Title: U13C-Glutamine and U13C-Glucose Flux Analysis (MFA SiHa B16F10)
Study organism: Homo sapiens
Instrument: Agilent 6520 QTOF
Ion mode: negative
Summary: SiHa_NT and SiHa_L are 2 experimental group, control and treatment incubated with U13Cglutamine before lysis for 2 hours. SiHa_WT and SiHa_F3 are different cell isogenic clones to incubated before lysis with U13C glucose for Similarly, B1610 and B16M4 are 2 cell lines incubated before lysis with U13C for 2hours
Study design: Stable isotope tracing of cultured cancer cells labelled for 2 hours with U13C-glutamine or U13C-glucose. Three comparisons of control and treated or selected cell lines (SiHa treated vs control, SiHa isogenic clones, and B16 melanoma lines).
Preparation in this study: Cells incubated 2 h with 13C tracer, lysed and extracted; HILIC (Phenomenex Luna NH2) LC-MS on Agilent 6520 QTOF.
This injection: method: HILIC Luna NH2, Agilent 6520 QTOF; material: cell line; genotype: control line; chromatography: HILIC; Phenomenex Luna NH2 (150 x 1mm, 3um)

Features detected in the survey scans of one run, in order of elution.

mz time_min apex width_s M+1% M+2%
698.774 23.66 1.0e3 9 - -
356.997 23.68 1.4e3 18 - -
736.768 23.68 1.4e3 127 - -
654.764 23.68 1.0e3 16 - -
418.865 23.68 9.9e2 23 - -
478.833 23.69 1.9e3 5 - -
348.861 23.69 1.2e3 9 - -
216.913 23.69 1.0e3 8 - -
597.821 23.71 2.1e3 226 - -
581.813 23.71 2.1e3 232 - -
492.808 23.71 1.3e3 10 - -
674.789 23.71 1.3e3 15 - -
330.901 23.73 1.6e3 18 - -
157.123 23.73 1.1e3 16 - -
408.826 23.74 1.6e3 21 - -
374.850 23.76 2.6e3 13 - -
762.765 23.76 1.7e3 321 - -
863.742 23.76 1.4e3 295 - -
286.913 23.76 1.2e3 34 - -
376.853 23.76 1.0e3 22 - -
275.881 23.78 2.5e3 91 - -
254.956 23.79 1.9e3 103 - -
537.810 23.79 1.9e3 16 - -
593.778 23.79 1.4e3 72 - -
381.905 23.81 2.0e3 209 - -
382.903 23.81 1.3e3 89 - -
538.804 23.81 1.2e3 72 - -
272.883 23.83 3.0e3 41 - -
516.825 23.83 1.9e3 29 - -
356.993 23.83 1.4e3 7 - -
522.841 23.83 1.1e3 35 - -
503.831 23.83 1.0e3 6 - -
820.734 23.88 1.1e3 151 - -
408.825 23.89 1.5e3 15 - -
176.977 23.89 1.3e3 17 - -
785.764 23.89 1.1e3 137 - -
742.761 23.91 1.3e3 21 - -
276.928 23.93 1.7e3 56 - -
374.852 23.94 2.7e3 25 - -
356.994 23.94 1.6e3 12 - -
408.831 23.94 1.4e3 18 - -
418.859 23.94 1.1e3 25 - -
654.758 23.94 1.0e3 29 - -
777.769 23.96 1.0e3 167 - -
286.911 23.96 1.0e3 7 - -
698.762 23.98 1.4e3 22 - -
761.767 23.99 2.4e3 319 - -
295.891 23.99 1.7e3 52 - -
1001.919 24.01 1.4e3 195 - -
803.771 24.01 1.3e3 46 - -
345.013 24.01 1.1e3 36 - -
330.998 24.03 1.2e3 66 - -
390.964 24.03 1.2e3 72 - -
812.749 24.04 1.4e3 74 - -
330.898 24.04 1.3e3 51 - -
212.913 24.04 1.2e3 78 - -
503.832 24.04 1.1e3 10 - -
272.887 24.06 2.9e3 8 - -
521.846 24.06 2.0e3 161 - -
255.236 24.06 9.9e2 8 - -
538.799 24.08 1.1e3 6 - -
175.956 24.09 1.3e3 19 - -
503.836 24.11 1.2e3 69 - -
157.947 24.11 1.0e3 79 - -
285.093 24.13 1.3e3 12 - -
270.932 24.13 1.2e3 33 - -
198.954 24.14 1.5e3 10 - -
134.974 24.14 1.2e3 81 - -
177.039 24.16 1.3e3 75 - -
512.794 24.18 1.3e3 58 - -
516.815 24.19 1.8e3 7 - -
285.097 24.19 1.3e3 11 - -
605.810 24.19 1.3e3 34 - -
736.766 24.21 1.2e3 27 - -
417.871 24.23 1.3e3 48 - -
698.770 24.23 1.3e3 17 - -
436.854 24.23 1.0e3 8 - -
314.878 24.24 3.2e3 5 - -
192.070 24.24 1.0e3 45 - -
317.891 24.26 2.2e3 42 - -
576.820 24.26 1.5e3 203 - -
787.758 24.26 1.0e3 177 - -
392.850 24.28 2.1e3 152 - -
778.774 24.29 1.4e3 179 - -
373.864 24.29 1.2e3 18 - -
195.034 24.29 1.1e3 13 - -
348.860 24.31 1.6e3 54 - -
296.878 24.31 1.2e3 12 - -
176.976 24.33 1.1e3 14 - -
882.746 24.33 1.1e3 43 - -
264.008 24.34 1.3e3 66 - -
286.912 24.34 1.1e3 77 - -
418.859 24.34 1.0e3 10 - -
176.931 24.36 2.8e3 22 - -
208.935 24.36 1.5e3 135 - -
698.756 24.36 1.4e3 10 - -
193.056 24.36 1.2e3 35 - -
196.996 24.36 1.2e3 9 - -
116.929 24.36 1.1e3 65 - -
408.829 24.38 1.4e3 17 - -
717.762 24.38 1.1e3 150 71 -
195.030 24.39 1.1e3 18 - -
839.744 24.43 1.4e3 228 - -
837.745 24.43 1.3e3 237 - -
355.856 24.43 1.0e3 64 - -
637.786 24.46 2.8e3 339 - -
716.760 24.46 1.7e3 206 - -
356.995 24.46 1.7e3 43 - -
673.768 24.46 1.1e3 13 - -
198.954 24.48 1.7e3 27 - -
296.883 24.48 1.3e3 23 - -
150.938 24.48 1.2e3 19 - -
805.766 24.48 1.0e3 57 - -
272.883 24.49 2.5e3 32 - -
270.932 24.49 1.1e3 31 - -
216.914 24.49 1.0e3 18 - -
390.967 24.49 9.9e2 10 - -
595.802 24.51 2.4e3 66 - -
598.820 24.51 1.6e3 72 - -
561.814 24.51 1.6e3 34 - -
176.979 24.51 1.3e3 55 - -
276.881 24.53 2.5e3 208 - -
350.912 24.53 1.1e3 16 - -
392.849 24.56 1.8e3 20 - -
516.801 24.56 1.8e3 11 - -
576.816 24.56 1.0e3 9 - -
235.920 24.58 1.4e3 5 - -
313.900 24.58 1.1e3 75 - -
943.718 24.58 1.0e3 73 - -
516.815 24.59 1.9e3 11 - -
538.805 24.59 1.4e3 64 - -
408.828 24.59 1.2e3 9 - -
478.837 24.61 2.3e3 90 24 -
285.048 24.61 2.2e3 67 - -
255.234 24.61 1.0e3 78 - -
176.935 24.63 2.4e3 12 - -
373.865 24.63 1.3e3 26 - -
285.094 24.63 1.2e3 10 - -
743.759 24.63 1.1e3 43 - -
672.753 24.64 1.5e3 100 - -
561.822 24.64 1.4e3 18 - -
196.993 24.64 1.2e3 29 - -
806.988 24.69 1.4e3 31 - -
698.753 24.69 1.3e3 6 - -
628.740 24.69 1.1e3 5 - -
658.791 24.74 2.7e3 343 - -
254.959 24.79 1.9e3 12 - -
654.760 24.79 1.0e3 28 - -
176.931 24.83 2.4e3 8 - -
168.964 24.83 1.8e3 124 - -
593.778 24.83 1.5e3 46 - -
208.071 24.83 1.1e3 44 - -
838.745 24.84 2.0e3 249 - -
512.794 24.84 1.3e3 35 - -
865.738 24.84 1.3e3 128 - -
840.743 24.84 1.1e3 157 - -
717.756 24.84 1.0e3 25 - -
307.077 24.86 1.0e3 19 - -
348.870 24.86 1.0e3 9 - -
655.794 24.88 3.1e3 331 - -
392.853 24.88 1.7e3 10 - -
659.790 24.89 1.4e3 187 - -
345.013 24.89 1.3e3 38 - -
381.908 24.91 1.5e3 10 - -
275.106 24.91 1.2e3 91 - -
742.755 24.94 1.5e3 76 - -
543.846 24.94 9.9e2 55 - -
698.763 24.96 1.2e3 37 - -
296.882 24.98 1.3e3 37 - -
176.934 25.01 2.5e3 18 - -
356.994 25.01 1.6e3 78 - -
276.926 25.01 1.5e3 47 - -
348.859 25.03 1.2e3 12 - -
196.992 25.03 1.1e3 62 - -
459.830 25.04 1.8e3 333 - -
597.822 25.06 2.0e3 26 - -
701.798 25.06 1.7e3 103 - -
408.824 25.06 1.5e3 29 - -
350.914 25.06 1.4e3 16 - -
285.097 25.06 1.2e3 41 - -
316.874 25.09 1.1e3 34 - -
544.846 25.13 1.8e3 77 36 -
175.957 25.13 1.5e3 59 - -
168.966 25.13 1.3e3 8 - -
392.851 25.14 2.0e3 121 - -
330.900 25.14 1.2e3 37 - -
176.976 25.14 1.1e3 10 - -
555.815 25.14 1.0e3 72 - -
275.881 25.16 3.0e3 123 - -
561.812 25.16 1.5e3 33 - -
195.032 25.16 1.2e3 39 - -
562.831 25.16 1.0e3 12 - -
276.880 25.18 2.5e3 64 - -
195.936 25.18 1.3e3 34 - -
216.914 25.18 1.0e3 17 - -
381.906 25.21 1.5e3 110 - -
355.856 25.21 1.2e3 26 - -
330.997 25.23 1.5e3 39 - -
193.055 25.23 1.2e3 42 - -
264.005 25.23 1.1e3 9 - -
348.859 25.23 1.0e3 37 - -
176.930 25.26 2.4e3 20 - -
253.021 25.28 2.4e3 77 - -
390.963 25.28 1.3e3 91 - -
235.922 25.28 1.1e3 31 - -
434.831 25.28 1.0e3 6 - -
168.966 25.29 1.4e3 7 - -
648.809 25.29 1.1e3 104 - -
408.827 25.31 1.1e3 10 - -
452.821 25.33 2.2e3 154 - -
673.768 25.33 1.1e3 60 - -
595.793 25.34 2.8e3 50 - -
654.753 25.34 1.4e3 42 - -
813.746 25.34 1.2e3 72 - -
733.763 25.36 1.1e3 8 - -
502.837 25.39 2.5e3 93 - -
598.822 25.39 1.4e3 51 - -
285.047 25.41 2.0e3 31 - -
177.034 25.41 1.0e3 13 - -
317.891 25.43 2.1e3 72 - -
705.992 25.43 1.8e3 86 - -
168.963 25.43 1.8e3 73 - -
880.022 25.43 1.3e3 187 - -
330.997 25.43 1.3e3 11 - -
576.821 25.44 1.2e3 32 - -
285.094 25.44 1.1e3 17 - -
708.775 25.46 1.8e3 173 - -
674.784 25.46 1.2e3 12 - -
417.865 25.46 1.1e3 7 - -
192.069 25.46 9.9e2 96 - -
376.852 25.48 1.2e3 22 - -
254.955 25.51 1.9e3 32 - -
967.000 25.51 1.4e3 205 - -
942.717 25.51 1.2e3 219 - -
512.789 25.53 1.2e3 19 - -
803.770 25.53 1.0e3 131 - -
332.884 25.54 2.4e3 261 - -
561.820 25.54 1.2e3 12 - -
641.783 25.54 1.0e3 83 - -
742.757 25.56 1.5e3 94 - -
355.856 25.56 1.3e3 71 - -
514.943 25.58 1.0e3 14 - -
516.811 25.61 2.4e3 25 - -
544.846 25.61 1.4e3 72 - -
433.831 25.61 1.0e3 37 - -
674.794 25.63 1.4e3 16 - -
307.080 25.63 1.0e3 69 - -
276.927 25.64 1.8e3 26 - -
176.978 25.64 1.2e3 33 - -
715.762 25.66 1.1e3 151 - -
270.934 25.66 1.0e3 12 - -
317.890 25.68 2.0e3 16 - -
272.886 25.68 1.8e3 7 - -
285.094 25.68 1.3e3 12 - -
362.897 25.69 1.2e3 28 - -
556.807 25.69 1.1e3 10 - -
176.933 25.71 2.6e3 60 - -
735.770 25.71 1.8e3 288 - -
508.810 25.71 1.2e3 124 - -
733.770 25.73 1.5e3 228 - -
295.889 25.74 2.3e3 156 - -
555.810 25.74 1.1e3 31 - -
215.912 25.74 1.0e3 13 - -
543.849 25.74 1.0e3 69 - -
641.782 25.76 1.1e3 68 - -
582.811 25.76 1.0e3 113 - -
216.914 25.76 9.9e2 5 - -
838.740 25.78 1.6e3 4 - -
727.787 25.78 1.1e3 71 - -
516.803 25.79 2.2e3 8 - -
272.883 25.79 1.9e3 15 - -
212.912 25.79 1.0e3 22 - -
813.747 25.79 9.9e2 51 - -
624.817 25.81 1.1e3 60 - -
382.904 25.84 1.0e3 53 - -
210.917 25.88 2.8e3 84 - -
285.098 25.88 1.3e3 4 - -
576.820 25.88 1.0e3 15 - -
313.899 25.91 1.3e3 92 - -
512.797 25.91 1.1e3 41 - -
350.913 25.91 1.1e3 11 - -
613.785 25.93 2.0e3 197 - -
330.998 25.93 1.5e3 65 - -
561.811 25.93 1.4e3 33 - -
434.968 25.93 1.3e3 31 - -
362.895 25.96 1.2e3 8 - -
195.032 25.96 1.0e3 37 - -
254.959 25.98 1.7e3 9 - -
631.793 25.98 1.1e3 94 - -
716.760 25.99 2.0e3 99 65 -
312.985 26.01 2.7e3 222 25 -
598.819 26.01 1.5e3 54 - -
632.791 26.01 1.0e3 107 - -
270.883 26.03 2.2e3 10 - -
597.817 26.03 1.9e3 80 - -
562.823 26.03 1.2e3 30 - -
285.094 26.04 1.1e3 8 - -
516.806 26.06 2.2e3 12 - -
434.971 26.06 1.3e3 84 42 -
150.937 26.06 1.1e3 11 - -
216.914 26.06 1.0e3 18 - -
734.769 26.08 2.7e3 308 - -
177.039 26.08 1.2e3 55 - -
598.816 26.08 1.1e3 5 - -
659.789 26.08 1.1e3 72 - -
319.888 26.09 2.1e3 67 - -
198.953 26.09 1.4e3 26 - -
654.751 26.09 1.2e3 54 - -
702.791 26.09 1.2e3 29 - -
882.746 26.09 1.1e3 143 - -
698.758 26.11 1.4e3 99 - -
350.914 26.11 1.3e3 28 - -
270.880 26.13 2.4e3 16 - -
576.815 26.14 1.2e3 13 - -
786.757 26.16 1.6e3 95 - -
514.947 26.16 1.3e3 110 - -
330.901 26.16 1.1e3 19 - -
270.933 26.16 1.1e3 79 - -
478.838 26.18 2.3e3 99 - -
254.957 26.18 1.7e3 9 - -
320.888 26.19 1.7e3 46 - -
699.789 26.19 1.6e3 21 - -
374.852 26.21 2.8e3 58 - -
390.961 26.21 1.1e3 7 - -
640.782 26.23 2.8e3 331 - -
296.883 26.23 1.5e3 48 - -
177.036 26.23 1.3e3 12 - -
562.821 26.23 1.1e3 14 - -
538.805 26.24 1.5e3 99 42 -
345.014 26.24 1.3e3 83 - -
272.883 26.28 2.0e3 44 - -
838.744 26.28 1.9e3 59 - -
598.816 26.28 1.3e3 9 - -
198.954 26.28 1.1e3 44 - -
438.877 26.28 1.1e3 7 - -
175.957 26.29 1.6e3 93 - -
193.055 26.31 1.3e3 50 - -
362.896 26.31 1.2e3 46 - -
340.898 26.33 1.6e3 15 - -
134.974 26.33 9.9e2 25 - -
516.810 26.34 2.1e3 22 - -
276.928 26.34 1.5e3 26 - -
595.792 26.36 2.9e3 90 - -
554.817 26.36 2.7e3 246 40 -
632.795 26.36 1.1e3 26 - -
176.937 26.38 2.1e3 4 - -
726.790 26.38 1.7e3 284 - -
195.033 26.38 1.4e3 55 - -
177.042 26.38 1.4e3 28 - -
598.824 26.38 1.4e3 17 - -
673.772 26.38 1.1e3 22 - -
285.096 26.39 1.5e3 16 - -
648.810 26.39 1.3e3 60 - -
595.798 26.41 2.5e3 11 - -
270.882 26.41 2.1e3 66 - -
664.779 26.41 9.9e2 46 - -
417.872 26.43 1.3e3 80 - -
561.811 26.43 1.3e3 36 - -
264.007 26.44 1.3e3 101 - -
673.779 26.44 1.1e3 9 - -
537.806 26.46 2.7e3 256 - -
400.862 26.46 2.3e3 265 - -
512.791 26.46 1.3e3 29 - -
702.799 26.46 1.1e3 45 - -
433.833 26.46 1.1e3 77 - -
699.796 26.48 1.8e3 37 - -
340.893 26.48 1.6e3 8 - -
812.747 26.48 1.5e3 38 - -
804.767 26.48 1.4e3 88 - -
296.882 26.48 1.4e3 20 - -
285.048 26.49 2.1e3 57 - -
408.827 26.49 1.2e3 59 - -
348.859 26.49 1.0e3 56 - -
176.934 26.53 2.4e3 14 - -
551.813 26.53 2.3e3 203 - -
317.892 26.53 1.9e3 62 - -
674.788 26.53 1.5e3 69 - -
733.768 26.53 1.5e3 37 - -
654.747 26.53 1.2e3 26 - -
630.794 26.54 2.2e3 177 - -
254.955 26.54 1.7e3 47 - -
559.808 26.54 1.4e3 36 - -
434.969 26.56 1.4e3 33 32 -
434.839 26.58 1.3e3 11 - -
452.820 26.59 1.7e3 59 - -
264.008 26.59 1.3e3 31 - -
260.920 26.61 2.9e3 55 - -
736.768 26.61 1.5e3 142 47 -
508.812 26.61 1.3e3 51 - -
350.917 26.61 1.0e3 9 - -
255.233 26.61 9.9e2 25 - -
614.784 26.63 1.8e3 167 - -
356.852 26.63 1.0e3 42 - -
673.774 26.63 9.9e2 4 - -
177.038 26.66 1.5e3 25 - -
690.763 26.66 1.4e3 164 - -
276.881 26.68 2.8e3 99 - -
551.802 26.68 1.9e3 16 - -
372.951 26.68 1.0e3 6 - -
516.803 26.69 2.1e3 8 - -
